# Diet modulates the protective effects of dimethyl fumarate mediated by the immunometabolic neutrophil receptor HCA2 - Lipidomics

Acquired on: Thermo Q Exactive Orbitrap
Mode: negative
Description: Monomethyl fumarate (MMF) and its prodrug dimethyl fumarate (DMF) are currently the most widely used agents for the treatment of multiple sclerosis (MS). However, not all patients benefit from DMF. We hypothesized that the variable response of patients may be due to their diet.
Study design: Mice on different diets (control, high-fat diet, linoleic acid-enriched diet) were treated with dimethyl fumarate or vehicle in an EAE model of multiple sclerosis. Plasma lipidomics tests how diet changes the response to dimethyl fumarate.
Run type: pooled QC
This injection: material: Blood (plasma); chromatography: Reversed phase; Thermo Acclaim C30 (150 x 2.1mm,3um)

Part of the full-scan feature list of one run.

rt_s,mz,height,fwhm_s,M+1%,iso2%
414,780.547,6.3e4,7,-,-
414,586.451,6.1e4,19,-,-
414,882.962,4.9e4,7,-,-
414,888.502,3.4e4,5,-,-
414,840.502,3.4e4,13,-,-
415,923.497,6.6e5,11,45,-
415,991.484,4.7e5,12,63,22
415,686.521,4.3e5,11,46,-
415,446.376,3.4e5,12,24,-
415,762.507,2.7e5,14,49,-
415,890.517,2.7e5,14,48,-
415,816.541,2.4e5,17,46,-
415,732.527,2.1e5,14,-,-
415,958.504,1.8e5,11,61,-
415,843.519,1.6e5,11,-,-
415,1026.491,1.3e5,11,-,-
415,818.499,1.2e5,17,54,-
415,763.562,1.1e5,12,-,-
415,709.506,8.7e4,11,-,-
415,1094.477,8.6e4,9,-,-
415,733.553,7.6e4,11,-,-
415,1734.008,7.3e4,11,-,-
415,1073.487,6.7e4,8,-,-
415,482.429,6.0e4,55,-,-
415,756.519,5.7e4,21,-,-
415,887.447,5.2e4,8,-,-
419,1516.836,6.0e5,11,52,34
419,604.461,4.2e5,14,41,-
419,1289.758,2.3e5,10,62,30
419,1473.830,1.7e5,12,-,-
419,866.555,1.1e5,9,-,-
419,884.531,7.8e4,24,-,-
419,394.891,5.5e4,29,-,-
421,900.525,2.8e5,12,58,-
421,968.513,2.7e5,14,-,-
421,1189.757,1.2e5,21,88,-
421,1062.436,9.5e4,20,-,-
421,555.442,4.8e4,43,-,-
422,915.599,7.1e5,11,50,17
422,790.485,4.7e5,14,42,-
422,1574.741,4.0e5,9,-,-
422,1191.771,3.1e5,14,77,-
422,969.609,2.8e5,11,77,-
422,806.497,2.6e5,12,48,-
422,652.456,2.5e5,11,-,-
422,926.460,2.3e5,11,37,-
422,718.547,2.1e5,7,-,-
422,1405.274,1.9e5,9,-,-
422,1305.695,8.9e4,15,-,-
422,1227.745,8.1e4,9,-,-
422,1130.423,6.5e4,18,-,-
422,1097.497,5.6e4,11,-,-
425,1506.753,7.0e5,11,97,34
425,916.533,5.4e5,18,47,-
425,966.547,4.1e5,12,64,-
425,789.528,3.1e5,25,26,-
425,1034.536,2.9e5,12,55,-
425,838.538,2.7e5,7,45,-
425,858.473,2.6e5,14,51,-
425,1131.750,2.6e5,10,75,-
425,984.520,2.3e5,25,82,-
425,481.426,2.1e5,31,-,-
425,1052.508,1.5e5,20,85,-
425,925.506,1.5e5,11,-,-
425,994.447,1.4e5,12,-,-
425,1102.524,1.3e5,12,78,-
425,1452.783,1.3e5,9,-,-
425,1120.495,1.3e5,25,-,-
425,736.522,1.3e5,21,59,-
425,768.481,1.1e5,9,-,-
425,792.539,1.1e5,31,-,-
425,1170.510,9.2e4,12,-,-
425,1485.954,8.7e4,9,-,-
425,531.441,7.6e4,23,-,-
425,892.573,7.3e4,17,-,-
425,300.005,5.5e4,28,-,-
425,311.201,4.0e4,27,-,-
428,749.546,7.9e5,12,52,-
428,689.524,3.2e5,12,-,-
428,1354.782,2.0e5,10,-,-
428,2072.329,1.6e5,7,-,-
428,600.467,1.5e5,13,-,-
428,1718.046,1.2e5,10,-,-
428,803.508,9.2e4,13,-,-
428,1618.086,8.5e4,13,-,-
428,378.153,6.9e4,48,-,-
428,782.534,6.4e4,13,-,-
428,963.529,6.3e4,26,-,-
428,830.528,5.5e4,10,-,-
428,872.500,5.4e4,18,-,-
428,1256.468,5.4e4,13,-,-
428,793.503,4.7e4,15,-,-
428,1009.471,4.7e4,22,-,-
428,942.586,4.5e4,10,-,-
429,688.493,8.5e5,16,40,9
429,949.513,6.7e5,16,40,17
429,1017.500,4.5e5,16,49,15
429,1085.487,2.5e5,16,66,-
429,842.555,2.2e5,27,46,-
429,1446.101,2.2e5,10,116,-
429,1515.090,1.9e5,10,-,-
429,819.517,1.9e5,22,-,-
429,1153.476,1.8e5,16,47,-
429,789.576,1.7e5,13,49,-
429,1582.076,1.5e5,10,101,-
429,759.567,1.5e5,13,-,-
429,843.502,1.4e5,10,-,-
429,735.522,1.2e5,10,-,-
429,952.476,1.1e5,18,-,-
429,762.539,1.1e5,13,-,-
429,895.541,1.1e5,13,-,-
429,1517.050,8.9e4,13,100,-
429,1007.471,7.6e4,11,-,-
429,993.540,7.2e4,13,-,-
429,857.563,7.2e4,10,-,-
429,939.484,6.5e4,13,-,-
429,959.469,6.0e4,13,-,-
429,966.500,5.8e4,13,-,-
429,1075.459,5.6e4,11,-,-
429,1188.483,5.3e4,30,-,-
429,294.179,4.4e4,23,-,-
432,794.499,3.0e5,13,53,-
432,816.502,2.9e5,16,36,-
432,844.513,2.6e5,11,54,-
432,884.489,1.9e5,16,45,-
432,678.473,7.5e4,11,-,-
432,579.440,7.4e4,52,-,-
432,925.550,7.0e4,13,-,-
435,1167.701,8.7e5,13,59,21
435,1151.706,6.1e5,13,66,19
435,1474.827,5.8e5,11,69,33
435,645.510,2.4e5,11,51,-
435,1235.687,1.4e5,11,-,-
435,1221.460,1.0e5,16,48,-
435,1543.817,9.6e4,11,-,-
435,1567.067,7.1e4,16,-,-
438,866.517,6.5e5,20,56,-
438,670.527,6.0e5,13,47,-
438,716.534,5.0e5,7,47,-
438,934.505,4.8e5,10,58,-
438,1002.492,3.0e5,13,59,-
438,1396.794,2.7e5,19,70,29
438,1127.707,2.4e5,10,64,-
438,1081.700,2.3e5,10,57,-
438,1287.743,2.1e5,10,71,-
438,1070.480,2.0e5,13,51,-
438,812.546,1.8e5,19,-,-
438,1138.468,1.4e5,10,67,-
438,1206.454,1.1e5,10,-,-
438,744.484,4.9e4,15,-,-
441,630.478,2.4e5,13,45,-
441,873.672,1.0e5,13,-,-
441,1696.086,7.4e4,10,-,-
443,760.492,4.7e5,16,42,-
443,1146.511,4.0e5,17,58,19
443,1214.499,2.5e5,13,43,-
443,810.507,2.1e5,10,-,-
443,1282.484,1.0e5,13,77,-
443,1647.069,6.5e4,14,-,-
443,1054.563,6.5e4,13,-,-
443,1350.470,6.2e4,11,-,-
443,959.536,6.2e4,10,-,-
443,1068.495,5.7e4,13,-,-
443,1714.054,5.7e4,14,-,-
443,846.533,5.6e4,17,-,-
443,1764.062,5.3e4,10,-,-
445,592.435,9.0e5,17,34,-
445,960.520,6.6e5,17,55,17
445,1078.523,5.5e5,17,59,17
445,818.556,5.2e5,17,57,16
445,1654.109,2.5e5,8,100,-
445,951.235,2.4e5,11,94,68
445,1096.495,2.2e5,19,81,-
445,481.426,2.2e5,24,-,-
445,1722.096,1.7e5,18,104,-
445,1164.482,1.7e5,14,46,-
445,1704.123,1.6e5,11,-,-
445,888.577,1.5e5,17,54,-
445,864.533,1.5e5,13,42,-
445,720.444,1.5e5,14,-,-
445,1790.077,1.4e5,11,-,-
445,918.587,1.3e5,14,77,-
445,778.513,1.2e5,11,-,-
445,1156.465,1.1e5,11,-,-
445,891.550,1.1e5,13,-,-
445,1020.492,1.0e5,11,66,-
445,1000.507,1.0e5,11,42,-
445,932.521,1.0e5,11,69,-
445,1232.471,9.1e4,11,-,-
445,1628.088,8.8e4,17,108,-
445,788.431,8.2e4,14,-,-
445,954.531,7.3e4,11,-,-
445,1578.075,6.0e4,19,101,-
445,1782.038,5.2e4,19,-,-
445,974.536,5.1e4,14,-,-
445,1712.085,5.1e4,14,-,-
445,1300.459,4.5e4,14,-,-
448,771.566,4.8e5,17,37,12
448,827.555,4.8e5,17,18,-
448,1028.507,4.0e5,17,52,26
